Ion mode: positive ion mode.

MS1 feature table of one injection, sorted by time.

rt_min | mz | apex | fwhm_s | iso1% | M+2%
9.08 | 102.015 | 1.5e1 | 5 | - | -
9.10 | 425.113 | 7.6e1 | 5 | 31 | -
9.11 | 486.065 | 8.2e1 | 5 | - | -
9.11 | 281.091 | 7.7e1 | 6 | - | -
9.11 | 369.148 | 6.6e1 | 4 | 27 | -
9.11 | 467.205 | 5.6e1 | 2 | - | -
9.11 | 488.237 | 3.7e1 | 5 | - | -
9.11 | 724.166 | 3.0e1 | 3 | - | -
9.11 | 147.067 | 3.0e1 | 5 | - | -
9.12 | 486.060 | 7.4e1 | 4 | - | -
9.12 | 487.077 | 5.3e1 | 4 | - | -
9.12 | 440.071 | 2.7e1 | 3 | - | -
9.12 | 411.151 | 2.2e1 | 6 | - | -
9.12 | 127.040 | 1.8e1 | 5 | - | -
9.12 | 119.053 | 1.8e1 | 3 | - | -
9.13 | 321.032 | 1.9e1 | 3 | - | -
9.15 | 288.277 | 9.1e1 | 4 | - | -
9.15 | 128.953 | 4.4e1 | 4 | - | -
9.18 | 139.991 | 2.0e1 | 3 | - | -
9.22 | 111.988 | 1.9e1 | 3 | - | -
9.23 | 128.956 | 5.1e1 | 7 | - | -
9.23 | 186.958 | 4.6e1 | 8 | - | -
9.23 | 141.961 | 4.3e1 | 12 | - | -
9.23 | 115.969 | 2.2e1 | 21 | - | -
9.23 | 186.954 | 3.8e1 | 8 | - | -
9.23 | 143.964 | 1.5e1 | 8 | - | -
9.28 | 130.015 | 2.1e1 | 4 | - | -
9.29 | 304.271 | 1.6e1 | 4 | - | -
9.29 | 158.004 | 3.7e1 | 9 | - | -
9.33 | 139.991 | 2.4e1 | 8 | - | -
9.34 | 111.524 | 1.5e1 | 3 | - | -
9.36 | 387.166 | 1.5e1 | 6 | - | -
9.37 | 158.001 | 3.9e1 | 3 | - | -
9.37 | 100.512 | 2.1e1 | 9 | - | -
9.37 | 111.986 | 2.1e1 | 15 | - | -
9.37 | 154.987 | 1.5e1 | 4 | - | -
9.37 | 241.884 | 1.5e1 | 5 | - | -
9.38 | 141.965 | 3.7e1 | 4 | - | -
9.38 | 275.185 | 1.8e1 | 4 | - | -
9.40 | 186.959 | 3.6e1 | 3 | - | -
9.41 | 154.984 | 1.6e1 | 4 | - | -
9.44 | 112.020 | 4.9e1 | 43 | - | -
9.48 | 141.966 | 3.9e1 | 6 | - | -
9.49 | 186.957 | 3.9e1 | 8 | - | -
9.49 | 130.013 | 2.1e1 | 14 | - | -
9.49 | 143.958 | 1.4e1 | 7 | - | -
9.51 | 304.268 | 2.1e1 | 4 | - | -
9.54 | 112.021 | 5.0e1 | 6 | - | -
9.54 | 102.019 | 1.6e1 | 5 | - | -
9.56 | 293.194 | 1.9e1 | 4 | - | -
9.62 | 115.967 | 2.0e1 | 8 | - | -
9.65 | 113.968 | 5.4e1 | 55 | - | -
9.66 | 139.987 | 2.5e1 | 5 | - | -
9.66 | 111.988 | 1.9e1 | 4 | - | -
9.67 | 186.955 | 3.6e1 | 6 | - | -
9.68 | 417.216 | 1.6e1 | 4 | - | -
9.71 | 293.198 | 2.8e1 | 6 | - | -
9.71 | 115.973 | 1.5e1 | 3 | - | -
9.75 | 944.411 | 2.9e1 | 3 | - | -
9.75 | 943.426 | 2.9e1 | 3 | - | -
9.75 | 139.991 | 2.6e1 | 20 | - | -
9.75 | 1187.782 | 1.4e1 | 3 | - | -
9.76 | 141.962 | 5.2e1 | 28 | - | -
9.76 | 1179.541 | 4.8e1 | 3 | 32 | -
9.76 | 953.416 | 4.3e1 | 8 | - | -
9.76 | 944.032 | 2.6e1 | 4 | - | -
9.77 | 1179.289 | 5.5e1 | 6 | 33 | -
9.77 | 943.817 | 4.2e1 | 5 | - | -
9.77 | 1191.026 | 3.4e1 | 3 | - | -
9.77 | 1178.771 | 2.2e1 | 7 | - | -
9.77 | 947.030 | 2.1e1 | 4 | - | -
9.77 | 947.785 | 2.1e1 | 5 | - | -
9.77 | 130.009 | 1.8e1 | 10 | - | -
9.78 | 953.212 | 4.3e1 | 6 | - | -
9.78 | 1183.029 | 1.6e1 | 4 | - | -
9.78 | 953.021 | 3.2e1 | 6 | - | -
9.78 | 953.611 | 2.8e1 | 5 | - | -
9.78 | 944.234 | 2.6e1 | 7 | - | -
9.80 | 115.968 | 1.8e1 | 5 | - | -
9.81 | 1190.777 | 1.6e1 | 7 | - | -
9.82 | 947.598 | 1.9e1 | 7 | - | -
9.82 | 169.981 | 1.9e1 | 3 | - | -
9.82 | 111.523 | 1.6e1 | 9 | - | -
9.83 | 130.013 | 1.8e1 | 5 | - | -
9.85 | 100.515 | 2.0e1 | 8 | - | -
9.85 | 184.984 | 1.7e1 | 5 | - | -
9.85 | 638.312 | 1.6e1 | 6 | - | -
9.85 | 1180.054 | 1.4e1 | 4 | - | -
9.92 | 111.525 | 1.5e1 | 8 | - | -
9.93 | 145.935 | 2.2e1 | 4 | - | -
9.94 | 186.955 | 4.1e1 | 5 | - | -
9.94 | 115.970 | 2.4e1 | 8 | - | -
9.94 | 523.219 | 1.5e1 | 3 | - | -
9.96 | 130.969 | 3.9e1 | 15 | - | -
9.96 | 387.179 | 2.9e1 | 4 | - | -
9.99 | 100.511 | 2.4e1 | 15 | - | -
9.99 | 139.990 | 2.3e1 | 5 | - | -
10.01 | 112.968 | 1.5e1 | 4 | - | -
10.05 | 128.955 | 4.1e1 | 8 | - | -
10.05 | 523.231 | 3.1e1 | 3 | - | -
10.06 | 437.170 | 4.7e1 | 5 | - | -
10.07 | 446.228 | 7.0e1 | 5 | 29 | -
10.10 | 186.955 | 4.0e1 | 6 | - | -
10.10 | 130.966 | 3.8e1 | 5 | - | -
10.10 | 158.002 | 2.7e1 | 7 | - | -
10.11 | 318.288 | 9.1e1 | 5 | - | -
10.11 | 319.284 | 2.5e1 | 4 | - | -
10.13 | 110.022 | 3.1e1 | 45 | - | -
10.13 | 139.993 | 2.5e1 | 12 | - | -
10.13 | 143.961 | 2.3e1 | 11 | - | -
10.13 | 241.873 | 1.7e1 | 3 | - | -
10.17 | 130.010 | 1.8e1 | 11 | - | -
10.17 | 182.979 | 1.8e1 | 2 | - | -
10.19 | 100.514 | 2.5e1 | 12 | - | -
10.19 | 115.967 | 2.0e1 | 10 | - | -
10.20 | 158.003 | 2.9e1 | 22 | - | -
10.20 | 277.206 | 1.6e1 | 5 | - | -
10.21 | 139.988 | 2.3e1 | 11 | - | -
10.22 | 186.958 | 3.7e1 | 4 | - | -
10.22 | 111.985 | 1.6e1 | 14 | - | -
10.24 | 241.876 | 1.5e1 | 5 | - | -
10.24 | 184.981 | 1.5e1 | 4 | - | -
10.25 | 111.523 | 2.0e1 | 5 | - | -
10.26 | 141.959 | 4.1e1 | 4 | - | -
10.26 | 1033.436 | 3.9e1 | 5 | - | -
10.26 | 102.032 | 1.6e1 | 4 | - | -
10.29 | 100.512 | 1.8e1 | 4 | - | -
10.30 | 1044.913 | 7.4e1 | 5 | - | -
10.30 | 1382.591 | 5.8e1 | 3 | - | -
10.30 | 728.227 | 3.0e1 | 6 | - | -
10.30 | 539.246 | 2.9e1 | 4 | - | -
10.30 | 662.307 | 2.7e1 | 6 | - | -
10.30 | 415.192 | 2.5e1 | 3 | - | -
10.30 | 263.229 | 1.9e1 | 4 | - | -
10.31 | 569.204 | 6.8e1 | 5 | 32 | 87
10.31 | 1335.607 | 6.3e1 | 3 | 65 | -
10.31 | 575.232 | 3.1e1 | 4 | - | -
10.31 | 668.287 | 2.6e1 | 5 | - | -
10.31 | 674.260 | 2.4e1 | 3 | - | -
10.31 | 1041.923 | 2.3e1 | 3 | - | -
10.31 | 772.220 | 2.2e1 | 7 | - | -
10.31 | 1069.373 | 2.2e1 | 3 | - | -
10.31 | 701.984 | 1.6e1 | 4 | - | -
10.32 | 1353.600 | 8.3e1 | 4 | - | -
10.32 | 707.268 | 8.0e1 | 4 | - | -
10.32 | 1381.069 | 7.7e1 | 3 | - | -
10.32 | 1407.523 | 7.1e1 | 2 | - | -
10.32 | 615.250 | 4.1e1 | 7 | - | -
10.32 | 707.780 | 3.9e1 | 3 | - | -
10.32 | 1408.545 | 3.3e1 | 3 | - | -
10.32 | 406.160 | 2.9e1 | 5 | - | -
10.32 | 573.192 | 2.2e1 | 8 | - | -
10.32 | 163.150 | 1.8e1 | 4 | - | -
10.32 | 480.273 | 1.6e1 | 3 | - | -
10.33 | 568.196 | 3.8e1 | 5 | - | -
10.33 | 285.107 | 3.0e1 | 4 | - | -
10.33 | 730.732 | 3.2e1 | 4 | - | -
10.33 | 732.728 | 1.9e1 | 5 | - | -
10.34 | 715.287 | 4.3e1 | 4 | - | -
10.35 | 130.012 | 1.7e1 | 7 | - | -
10.36 | 633.241 | 4.5e1 | 2 | - | -
10.36 | 141.960 | 3.5e1 | 9 | - | -
10.36 | 269.164 | 1.5e1 | 4 | - | -
10.38 | 139.987 | 2.0e1 | 4 | - | -
10.38 | 111.521 | 1.7e1 | 5 | - | -
10.40 | 186.956 | 2.8e1 | 14 | - | -
10.41 | 113.967 | 4.8e1 | 17 | - | -
10.43 | 113.969 | 4.4e1 | 9 | - | -
10.43 | 130.971 | 2.9e1 | 6 | - | -
10.43 | 336.248 | 2.8e1 | 4 | 29 | -
10.43 | 951.467 | 2.1e1 | 3 | - | -
10.43 | 111.525 | 2.0e1 | 7 | - | -
10.43 | 184.982 | 1.5e1 | 4 | - | -
10.44 | 410.173 | 1.9e1 | 3 | - | -
10.46 | 130.969 | 3.7e1 | 21 | - | -
10.46 | 143.957 | 1.6e1 | 4 | - | -
10.47 | 1048.441 | 2.3e1 | 4 | - | -
10.47 | 181.120 | 2.0e1 | 3 | - | -
10.47 | 1033.449 | 1.7e1 | 4 | - | -
10.47 | 112.520 | 1.5e1 | 5 | - | -
10.48 | 617.192 | 5.2e1 | 5 | 43 | -
10.48 | 1036.573 | 4.6e1 | 3 | - | -
10.48 | 993.508 | 3.5e1 | 4 | - | -
10.48 | 287.614 | 2.8e1 | 3 | - | -
10.48 | 516.272 | 2.4e1 | 3 | - | -
10.48 | 804.367 | 1.4e1 | 3 | - | -
10.49 | 412.188 | 7.3e1 | 6 | - | -
10.49 | 240.088 | 4.1e1 | 5 | - | -
10.49 | 544.734 | 2.4e1 | 5 | - | -
10.49 | 547.243 | 2.0e1 | 3 | - | -
10.53 | 115.966 | 2.0e1 | 7 | - | -
10.57 | 293.198 | 3.4e1 | 4 | - | -
10.58 | 1043.428 | 6.8e1 | 3 | 97 | -
10.58 | 673.251 | 6.7e1 | 4 | - | -
10.58 | 1044.944 | 2.6e1 | 2 | - | -
10.58 | 337.256 | 2.4e1 | 5 | - | -
10.58 | 716.269 | 1.5e1 | 3 | - | -
10.59 | 677.321 | 8.7e1 | 3 | 46 | -
10.59 | 704.769 | 7.5e1 | 5 | - | -
10.59 | 1370.646 | 5.5e1 | 3 | - | -
10.59 | 368.127 | 5.3e1 | 6 | 46 | -
10.59 | 1353.605 | 5.1e1 | 3 | - | -
10.59 | 1377.593 | 4.9e1 | 2 | - | -
10.59 | 516.299 | 4.5e1 | 4 | - | -
10.59 | 1042.420 | 4.5e1 | 3 | - | -
10.59 | 366.126 | 4.5e1 | 6 | - | -
10.59 | 703.287 | 3.2e1 | 4 | - | -
10.59 | 735.241 | 2.0e1 | 4 | - | -
10.59 | 741.219 | 1.9e1 | 4 | - | -
10.59 | 730.731 | 1.8e1 | 4 | - | -
10.59 | 661.346 | 1.8e1 | 3 | - | -
10.60 | 722.368 | 6.6e1 | 5 | 38 | -
10.60 | 355.261 | 5.7e1 | 3 | - | -
10.60 | 1271.529 | 3.8e1 | 3 | - | -
10.60 | 269.170 | 2.0e1 | 5 | - | -
10.60 | 115.970 | 1.6e1 | 9 | - | -
10.60 | 368.121 | 4.9e1 | 4 | - | -
10.60 | 569.200 | 3.1e1 | 5 | - | -
10.60 | 1271.549 | 3.0e1 | 4 | 69 | -
10.60 | 141.961 | 2.9e1 | 6 | - | -
10.60 | 1048.433 | 2.4e1 | 4 | - | -
10.60 | 649.160 | 2.3e1 | 5 | - | -
10.60 | 664.734 | 2.1e1 | 4 | - | -
10.62 | 468.277 | 7.0e1 | 5 | - | -
10.62 | 597.258 | 1.5e1 | 3 | - | -
10.63 | 468.283 | 7.8e1 | 6 | - | -
10.63 | 617.232 | 6.1e1 | 4 | - | -
10.63 | 732.228 | 4.0e1 | 3 | - | -
10.64 | 111.987 | 1.5e1 | 5 | - | -
10.66 | 117.966 | 1.8e1 | 4 | - | -
10.67 | 458.232 | 3.9e1 | 3 | - | -
10.67 | 158.004 | 2.8e1 | 19 | - | -
10.67 | 184.980 | 1.6e1 | 5 | - | -
10.68 | 458.246 | 3.6e1 | 4 | - | -
10.68 | 139.991 | 3.0e1 | 4 | - | -
10.69 | 304.282 | 2.0e1 | 3 | - | -
10.70 | 275.189 | 5.0e1 | 3 | - | -
10.71 | 519.930 | 1.7e1 | 4 | - | -
10.71 | 113.016 | 1.6e1 | 7 | - | -
10.72 | 412.180 | 3.9e1 | 5 | - | -
10.72 | 286.607 | 2.8e1 | 4 | - | -
10.73 | 540.264 | 6.1e1 | 4 | - | -
10.73 | 452.216 | 5.2e1 | 5 | - | -
10.73 | 617.203 | 3.5e1 | 4 | - | -
10.73 | 130.010 | 1.5e1 | 5 | - | -
10.74 | 110.021 | 2.6e1 | 30 | - | -
10.74 | 158.000 | 2.5e1 | 5 | - | -
10.75 | 186.957 | 2.8e1 | 8 | - | -
10.75 | 494.286 | 2.4e1 | 4 | - | -
10.77 | 128.953 | 3.3e1 | 20 | - | -
10.79 | 111.520 | 2.0e1 | 3 | - | -
10.81 | 113.018 | 1.5e1 | 11 | - | -
10.82 | 130.967 | 2.6e1 | 7 | - | -
10.83 | 141.966 | 4.0e1 | 6 | - | -
10.83 | 100.512 | 2.7e1 | 26 | - | -
10.85 | 182.970 | 1.8e1 | 7 | - | -
10.86 | 1017.452 | 2.0e1 | 2 | - | -
10.87 | 113.968 | 4.9e1 | 32 | - | -
10.87 | 115.967 | 2.9e1 | 7 | - | -
10.88 | 128.956 | 3.0e1 | 12 | - | -
10.88 | 139.989 | 3.0e1 | 15 | - | -
10.90 | 158.002 | 3.3e1 | 5 | - | -
10.90 | 154.986 | 1.8e1 | 5 | - | -
10.96 | 348.122 | 4.5e1 | 5 | - | -
10.96 | 135.119 | 1.5e1 | 5 | - | -
10.97 | 577.228 | 8.7e1 | 4 | - | -
10.97 | 553.385 | 6.8e1 | 2 | - | -
10.97 | 333.124 | 5.0e1 | 5 | - | -
10.97 | 606.293 | 3.1e1 | 4 | - | -
10.98 | 331.119 | 6.8e1 | 2 | - | -
10.98 | 595.242 | 3.3e1 | 5 | - | -
10.98 | 578.241 | 2.7e1 | 4 | - | -
10.98 | 182.971 | 1.8e1 | 8 | - | -
10.98 | 1018.448 | 1.5e1 | 3 | - | -
11.02 | 158.001 | 3.0e1 | 3 | - | -
11.03 | 1016.446 | 4.7e1 | 12 | - | -
11.03 | 494.289 | 3.2e1 | 5 | - | -
11.03 | 158.007 | 2.6e1 | 6 | - | -
11.04 | 432.861 | 3.3e1 | 2 | - | -
11.04 | 130.970 | 2.6e1 | 10 | - | -
11.04 | 110.023 | 2.4e1 | 8 | - | -
11.04 | 111.523 | 2.5e1 | 18 | - | -
11.04 | 428.864 | 1.9e1 | 4 | - | -
11.05 | 430.858 | 3.8e1 | 4 | - | -
11.05 | 1017.469 | 2.6e1 | 4 | - | -
11.06 | 158.961 | 5.9e1 | 14 | - | -
11.07 | 141.962 | 3.4e1 | 8 | - | -
11.08 | 499.299 | 4.2e1 | 3 | - | -
11.08 | 337.261 | 3.6e1 | 4 | - | -
11.08 | 139.992 | 3.3e1 | 6 | - | -
11.08 | 1183.512 | 2.4e1 | 4 | - | -
11.09 | 661.326 | 3.4e1 | 5 | - | -
11.09 | 115.970 | 1.9e1 | 6 | - | -
11.09 | 575.180 | 1.6e1 | 6 | - | -
11.09 | 703.316 | 4.1e1 | 4 | - | -
11.09 | 662.339 | 1.6e1 | 4 | - | -
11.10 | 263.229 | 3.3e1 | 4 | - | -
11.10 | 812.208 | 2.1e1 | 3 | 114 | -
11.10 | 592.282 | 1.4e1 | 3 | - | -
11.11 | 559.139 | 8.8e1 | 7 | - | -
11.11 | 259.197 | 6.6e1 | 7 | - | -
11.11 | 1062.318 | 6.3e1 | 4 | - | -
11.11 | 421.136 | 3.3e1 | 6 | - | -
11.11 | 241.190 | 3.0e1 | 4 | - | -
11.11 | 562.135 | 2.8e1 | 3 | - | -
11.11 | 532.674 | 2.7e1 | 3 | - | -
11.11 | 745.379 | 2.3e1 | 5 | - | -
11.11 | 1566.500 | 1.9e1 | 2 | - | -
11.11 | 559.630 | 1.8e1 | 5 | - | -
11.11 | 267.960 | 1.6e1 | 4 | - | -
11.11 | 381.109 | 1.5e1 | 2 | - | -
11.12 | 1063.334 | 9.0e1 | 4 | 58 | 108
11.12 | 992.403 | 6.7e1 | 3 | - | -
11.12 | 1569.518 | 4.8e1 | 3 | 52 | -
11.12 | 461.161 | 4.8e1 | 5 | - | -
11.12 | 563.128 | 4.1e1 | 4 | - | -
11.12 | 733.118 | 3.9e1 | 5 | - | -
11.12 | 1012.436 | 3.8e1 | 4 | - | -
11.12 | 281.073 | 3.2e1 | 5 | - | -
11.12 | 543.172 | 2.8e1 | 4 | - | -
11.12 | 1205.501 | 2.4e1 | 4 | - | -
11.12 | 983.373 | 2.0e1 | 4 | - | -
11.12 | 403.119 | 1.8e1 | 4 | - | -
11.12 | 813.228 | 1.8e1 | 4 | - | -
11.13 | 561.141 | 7.7e1 | 5 | - | -
11.13 | 467.095 | 5.3e1 | 4 | - | -
11.13 | 494.284 | 3.7e1 | 5 | - | -
11.13 | 731.133 | 2.5e1 | 4 | - | -
11.13 | 155.008 | 2.2e1 | 3 | - | -
11.13 | 551.273 | 2.2e1 | 3 | - | -
11.14 | 533.175 | 4.6e1 | 5 | - | -
11.14 | 469.088 | 3.5e1 | 5 | - | -
11.14 | 302.965 | 3.2e1 | 4 | - | -
11.14 | 307.178 | 2.9e1 | 6 | - | -
11.15 | 563.135 | 3.0e1 | 3 | 47 | -
11.15 | 501.142 | 1.8e1 | 4 | - | -
11.16 | 143.970 | 1.9e1 | 6 | - | -
11.16 | 111.522 | 1.8e1 | 9 | - | -
11.16 | 182.970 | 1.7e1 | 4 | - | -
11.19 | 982.452 | 7.5e1 | 3 | - | -
11.20 | 158.001 | 2.5e1 | 14 | - | -
11.21 | 471.127 | 4.4e1 | 5 | - | -
11.21 | 501.238 | 3.3e1 | 4 | - | -
11.21 | 460.252 | 2.9e1 | 4 | - | -
11.21 | 473.124 | 2.2e1 | 3 | - | -
11.21 | 143.960 | 2.0e1 | 4 | - | -
11.21 | 480.860 | 1.6e1 | 4 | - | -
11.22 | 534.181 | 5.1e1 | 4 | - | -
11.22 | 494.286 | 4.0e1 | 3 | - | -
11.22 | 392.161 | 3.4e1 | 5 | - | -
11.24 | 139.994 | 2.8e1 | 4 | - | -
11.25 | 288.618 | 5.9e1 | 2 | - | -
11.25 | 622.216 | 3.4e1 | 6 | - | -
11.26 | 547.257 | 9.0e1 | 3 | 50 | -
11.26 | 130.968 | 1.9e1 | 6 | - | -
11.26 | 130.014 | 1.6e1 | 2 | - | -
11.26 | 287.615 | 6.1e1 | 4 | - | -
11.26 | 546.752 | 5.5e1 | 4 | - | -
11.26 | 184.071 | 3.5e1 | 3 | - | -
11.26 | 1067.033 | 3.3e1 | 3 | - | -
11.26 | 289.615 | 2.4e1 | 5 | - | -
11.26 | 503.297 | 2.4e1 | 3 | - | -
11.26 | 558.240 | 2.2e1 | 4 | - | -
11.26 | 1014.690 | 1.4e1 | 3 | - | -
11.27 | 240.090 | 6.7e1 | 5 | - | -
11.27 | 287.620 | 6.4e1 | 5 | - | -
11.27 | 549.251 | 4.9e1 | 5 | 66 | -
11.27 | 413.199 | 2.2e1 | 4 | - | -
11.27 | 971.474 | 2.1e1 | 3 | - | -
11.27 | 1014.464 | 1.8e1 | 3 | - | -
11.27 | 1080.466 | 1.6e1 | 5 | - | -
11.28 | 582.235 | 3.4e1 | 4 | - | -
11.29 | 1120.491 | 6.3e1 | 3 | 60 | 85
11.29 | 535.171 | 3.0e1 | 4 | - | -
11.29 | 1151.415 | 2.8e1 | 4 | - | -
11.29 | 623.204 | 1.8e1 | 4 | - | -
11.30 | 604.198 | 2.6e1 | 7 | - | -
11.30 | 1153.423 | 2.4e1 | 4 | - | -
11.31 | 597.261 | 3.6e1 | 3 | - | -
11.32 | 617.187 | 2.6e1 | 5 | - | -
11.33 | 440.250 | 3.7e1 | 4 | - | -
11.34 | 1147.416 | 2.9e1 | 3 | - | -
11.34 | 479.270 | 1.8e1 | 4 | - | -
11.34 | 101.073 | 1.5e1 | 6 | - | -
11.36 | 355.260 | 5.6e1 | 4 | - | -
11.36 | 243.203 | 5.1e1 | 4 | - | -
11.36 | 338.265 | 3.5e1 | 3 | - | -
11.36 | 542.741 | 3.1e1 | 3 | - | -
11.36 | 286.104 | 2.8e1 | 4 | - | -
11.36 | 546.735 | 2.2e1 | 3 | - | -
11.36 | 610.187 | 2.0e1 | 5 | - | -
11.36 | 229.139 | 1.7e1 | 4 | - | -
11.37 | 544.234 | 7.2e1 | 4 | 53 | -
11.37 | 279.221 | 3.3e1 | 4 | - | -
11.37 | 499.296 | 3.3e1 | 4 | - | -
11.37 | 309.194 | 2.7e1 | 2 | - | -
11.37 | 701.309 | 6.7e1 | 3 | - | -
11.37 | 696.359 | 2.6e1 | 5 | - | -
11.38 | 355.266 | 4.6e1 | 3 | - | -
11.38 | 141.961 | 3.2e1 | 12 | - | -
